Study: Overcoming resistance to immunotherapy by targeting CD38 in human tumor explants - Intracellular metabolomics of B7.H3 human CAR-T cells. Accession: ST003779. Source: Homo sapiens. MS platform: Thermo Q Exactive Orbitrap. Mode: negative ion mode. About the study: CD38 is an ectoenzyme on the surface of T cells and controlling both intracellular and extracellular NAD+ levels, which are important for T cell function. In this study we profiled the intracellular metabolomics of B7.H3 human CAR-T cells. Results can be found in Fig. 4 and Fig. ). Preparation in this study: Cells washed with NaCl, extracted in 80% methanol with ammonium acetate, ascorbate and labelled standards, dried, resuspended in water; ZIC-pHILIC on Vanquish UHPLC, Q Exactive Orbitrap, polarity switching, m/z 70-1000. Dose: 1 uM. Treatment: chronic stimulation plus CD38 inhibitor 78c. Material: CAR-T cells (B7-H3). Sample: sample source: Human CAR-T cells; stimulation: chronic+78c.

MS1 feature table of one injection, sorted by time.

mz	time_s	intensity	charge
402.883	1071	6.6e5	-
527.328	1071	6.3e5	2
254.927	1071	5.4e5	-
103.413	1071	5.2e5	-
586.817	1071	5.0e5	-
73.977	1071	4.7e5	-
180.970	1071	4.6e5	-
85.752	1071	4.3e5	-
85.751	1071	4.3e5	-
392.854	1071	4.1e5	-
228.837	1071	4.0e5	-
334.731	1071	3.8e5	-
165.973	1071	3.4e5	-
187.959	1071	3.3e5	-
271.936	1071	3.0e5	-
220.918	1071	2.3e5	-
270.928	1072	1.6e6	-
400.839	1072	1.5e6	-
866.719	1072	1.4e6	-
400.895	1072	1.2e6	-
204.970	1072	1.2e6	-
256.926	1072	1.2e6	-
420.863	1072	1.1e6	-
378.885	1072	1.0e6	-
931.191	1072	9.4e5	-
860.383	1072	8.7e5	-
719.096	1072	7.4e5	-
643.797	1072	7.2e5	-
780.752	1072	7.0e5	-
73.978	1072	6.2e5	-
162.903	1072	5.8e5	-
84.009	1072	5.4e5	-
795.414	1072	5.2e5	-
705.771	1072	5.2e5	-
100.218	1072	3.4e5	-
772.748	1073	1.5e6	-
898.207	1073	1.2e6	2
590.813	1073	9.2e5	-
648.119	1073	8.2e5	-
162.950	1073	7.4e5	-
